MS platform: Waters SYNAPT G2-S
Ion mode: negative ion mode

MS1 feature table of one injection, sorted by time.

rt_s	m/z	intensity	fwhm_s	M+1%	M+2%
840	478.808	1.0e3	8	-	-
840	434.803	1.0e3	5	-	-
840	152.916	9.2e2	18	-	-
840	180.899	9.2e2	6	-	-
840	136.984	9.1e2	6	-	-
840	310.884	9.1e2	7	-	-
840	339.838	8.9e2	10	-	-
840	640.705	8.8e2	5	-	-
840	456.818	7.2e2	12	-	-
840	328.877	6.5e2	8	-	-
840	712.686	6.0e2	5	-	-
840	151.923	5.6e2	13	-	-
840	396.790	5.3e2	7	-	-
840	652.716	5.1e2	5	-	-
840	167.918	4.9e2	9	-	-
840	692.717	4.7e2	5	-	-
841	474.831	1.7e3	9	-	-
841	604.787	1.5e3	7	-	-
841	524.806	1.4e3	7	-	-
841	308.863	1.4e3	5	-	-
841	184.950	1.3e3	11	-	-
841	218.869	1.3e3	5	-	-
841	466.816	1.2e3	7	-	-
841	564.757	1.2e3	7	-	-
841	472.791	1.1e3	5	-	-
841	292.889	9.6e2	15	-	-
841	226.966	8.4e2	17	-	-
841	289.939	8.3e2	7	-	-
841	650.787	8.0e2	5	-	-
841	562.760	7.7e2	11	-	-
841	494.805	7.4e2	14	-	-
841	462.805	7.1e2	5	-	-
841	694.713	6.8e2	7	-	-
841	672.776	6.7e2	10	-	-
841	276.916	6.7e2	7	-	-
841	264.877	5.8e2	10	-	-
841	446.832	5.6e2	14	-	-
841	538.746	5.3e2	4	-	-
841	409.825	4.3e2	6	-	-
842	522.806	1.9e3	9	-	-
842	586.816	1.7e3	5	-	-
842	450.842	1.7e3	5	-	-
842	454.820	1.6e3	5	-	-
842	518.829	1.5e3	10	-	-
842	178.949	1.4e3	12	-	-
842	102.972	1.3e3	13	-	-
842	354.895	1.2e3	13	-	-
842	352.858	1.2e3	10	-	-
842	506.834	1.2e3	4	-	-
842	540.778	1.2e3	8	-	-
842	638.830	1.1e3	7	-	-
842	164.928	1.1e3	9	-	-
842	294.888	1.1e3	10	-	-
842	654.802	9.4e2	4	-	-
842	278.914	9.4e2	11	-	-
842	546.786	9.3e2	6	-	-
842	118.966	8.8e2	13	-	-
842	614.778	8.5e2	7	-	-
842	176.960	8.2e2	18	-	-
842	86.977	7.9e2	15	-	-
842	278.858	7.8e2	15	-	-
842	318.889	7.7e2	7	-	-
842	470.791	7.6e2	6	-	-
842	676.744	5.0e2	8	-	-
843	308.889	1.8e3	7	-	-
843	576.862	1.4e3	7	-	-
843	524.846	1.3e3	14	-	-
843	606.764	1.1e3	7	-	-
843	530.821	8.7e2	8	-	-
843	658.780	7.5e2	8	-	-
843	268.868	7.1e2	10	-	-
843	482.817	6.9e2	7	-	-
843	292.892	6.2e2	12	-	-
843	644.847	6.1e2	6	-	-
845	612.776	1.2e3	8	-	-
845	492.808	1.2e3	22	-	-
845	450.880	1.1e3	10	-	-
845	218.982	9.5e2	13	-	-
845	664.795	7.6e2	22	-	-
845	461.839	7.3e2	12	-	-
845	248.901	6.7e2	20	-	-
845	670.774	5.5e2	6	-	-
845	235.909	4.8e2	18	-	-
845	598.810	4.2e2	7	-	-
846	360.912	1.2e3	8	-	-
846	224.938	1.0e3	17	-	-
846	580.837	9.6e2	8	-	-
846	582.878	8.0e2	15	-	-
846	590.796	6.2e2	4	-	-
846	191.919	4.8e2	11	-	-
846	182.921	4.7e2	17	-	-
847	292.925	7.9e2	15	-	-
847	180.912	7.8e2	21	-	-
847	208.961	6.1e2	12	-	-
847	628.742	5.7e2	8	-	-
847	586.852	5.5e2	14	-	-
847	248.910	5.1e2	11	-	-
848	446.904	1.5e3	14	-	-
848	550.808	9.1e2	7	-	-
848	224.913	8.9e2	11	-	-
848	518.868	7.9e2	15	-	-
848	382.893	6.7e2	8	-	-
848	560.793	6.5e2	8	-	-
848	588.895	5.0e2	38	-	-
848	254.927	4.8e2	11	-	-
848	408.857	4.8e2	8	-	-
848	397.861	4.4e2	9	-	-
849	134.866	1.7e3	21	-	-
849	520.909	9.1e2	17	-	-
849	618.794	5.5e2	17	-	-
849	323.219	4.6e2	13	-	-
849	613.783	4.0e2	8	-	-
850	514.891	1.2e3	16	-	-
850	314.907	4.4e2	11	-	-
850	536.842	4.3e2	17	-	-
850	728.708	4.1e2	20	-	-
851	132.868	1.2e3	24	-	-
851	186.929	8.3e2	12	-	-
851	274.886	4.6e2	9	-	-
851	514.788	4.1e2	21	-	-
852	254.917	7.3e2	17	-	-
852	154.948	5.2e2	41	-	-
852	226.911	4.8e2	25	-	-
852	384.877	4.7e2	6	-	-
852	598.852	4.6e2	18	-	-
852	332.860	4.3e2	10	-	-
852	530.827	4.1e2	10	-	-
852	178.978	4.1e2	21	-	-
853	596.813	1.0e3	7	33	-
853	566.812	9.0e2	17	-	-
853	136.863	7.8e2	25	-	-
853	210.950	7.5e2	13	-	-
853	182.955	6.8e2	16	-	-
853	482.820	6.6e2	17	-	-
853	490.801	6.0e2	11	-	-
853	167.918	4.6e2	8	-	-
853	256.956	4.4e2	9	-	-
854	196.908	5.9e2	7	-	-
854	368.890	5.5e2	32	-	-
854	102.957	5.2e2	51	-	-
854	662.717	4.8e2	14	-	-
854	154.960	4.3e2	6	-	-
855	324.907	5.8e2	26	-	-
855	660.820	5.0e2	11	-	-
855	146.905	4.2e2	19	-	-
858	227.878	4.1e2	47	-	-
859	684.744	4.7e2	14	-	-
859	464.773	4.6e2	8	-	-
859	168.890	4.5e2	25	-	-
860	396.871	5.3e2	38	-	-
860	528.787	5.1e2	15	-	-
861	780.691	4.8e2	30	-	-
861	467.854	4.7e2	16	-	-
861	393.851	4.5e2	19	-	-
862	560.795	4.9e2	41	-	-
863	548.773	9.2e2	17	-	-
863	478.807	7.7e2	34	-	-
863	594.773	4.8e2	12	-	-
863	188.949	4.7e2	15	-	-
863	414.833	4.6e2	9	-	-
864	470.792	7.8e2	22	-	-
864	602.790	5.7e2	16	-	-
864	492.771	4.2e2	16	-	-
864	324.923	4.1e2	10	-	-
864	402.843	4.1e2	9	-	-
865	152.913	7.8e2	30	-	-
865	474.813	6.1e2	30	-	-
865	530.727	5.3e2	23	-	-
865	270.886	4.0e2	14	-	-
866	296.845	1.5e3	40	-	-
866	310.859	6.6e2	30	-	-
866	706.687	4.9e2	14	-	-
866	499.791	4.8e2	25	-	-
868	212.916	4.4e2	26	-	-
869	334.878	4.4e2	28	-	-
869	512.724	4.3e2	23	-	-
869	337.860	4.0e2	15	-	-
870	440.759	9.1e2	26	-	-
870	292.834	6.8e2	39	-	-
870	166.866	5.4e2	35	-	-
870	580.713	5.3e2	15	-	-
870	606.727	4.8e2	11	-	-
870	392.893	4.4e2	29	-	-
870	538.744	4.2e2	18	-	-
870	345.812	4.2e2	20	-	-
871	408.788	1.0e3	35	-	-
871	327.905	6.4e2	36	-	-
871	332.861	5.4e2	17	-	-
871	822.606	4.5e2	9	-	-
871	392.815	4.3e2	23	-	-
871	686.746	4.1e2	8	-	-
871	599.750	4.1e2	19	-	-
872	478.779	8.7e2	13	-	-
872	136.910	6.3e2	11	-	-
872	274.881	5.6e2	32	-	-
872	776.617	4.9e2	15	-	-
872	414.779	4.9e2	22	-	-
872	398.831	4.6e2	17	-	-
872	506.750	4.5e2	25	-	-
873	492.776	6.9e2	38	-	-
873	477.778	5.0e2	17	-	-
874	538.779	1.0e3	43	-	-
874	334.862	5.2e2	12	-	-
874	443.829	4.4e2	18	-	-
875	646.721	6.6e2	4	-	-
875	722.661	6.2e2	21	-	-
875	678.690	5.7e2	11	-	-
875	364.798	5.0e2	21	-	-
875	748.657	4.8e2	20	-	-
875	475.779	4.6e2	21	-	-
876	396.788	6.3e2	28	-	-
876	424.787	4.6e2	17	-	-
876	260.863	4.2e2	17	-	-
876	615.718	4.0e2	24	-	-
877	676.683	7.0e2	15	-	-
877	554.718	5.2e2	25	-	-
877	574.740	4.9e2	23	-	-
877	470.831	4.3e2	21	-	-
878	712.710	8.4e2	18	-	-
878	464.775	7.6e2	18	-	-
878	475.814	4.7e2	8	-	-
878	460.780	4.5e2	16	-	-
878	448.842	4.3e2	10	-	-
878	684.743	4.2e2	12	-	-
878	330.845	4.0e2	24	-	-
880	645.721	4.2e2	31	-	-
880	614.789	4.1e2	12	-	-
881	326.802	5.1e2	33	-	-
881	335.862	4.4e2	47	-	-
881	299.808	4.1e2	11	-	-
881	147.941	4.1e2	27	-	-
882	472.766	4.7e2	8	-	-
882	538.740	4.4e2	6	-	-
882	411.791	4.3e2	25	-	-
883	410.803	5.5e2	36	-	-
883	528.788	5.4e2	14	-	-
883	509.748	5.3e2	29	-	-
883	334.877	4.3e2	7	-	-
883	612.680	4.1e2	14	-	-
884	224.938	4.2e2	11	-	-
885	340.869	6.5e2	12	-	-
885	790.649	4.4e2	20	-	-
885	482.768	4.2e2	8	-	-
885	542.717	4.1e2	17	-	-
885	402.838	4.1e2	15	-	-
886	714.704	4.4e2	21	-	-
887	274.881	5.1e2	4	-	-
887	210.949	4.7e2	8	-	-
889	396.791	4.7e2	15	-	-
889	477.778	4.6e2	10	-	-
893	642.727	5.1e2	10	-	-
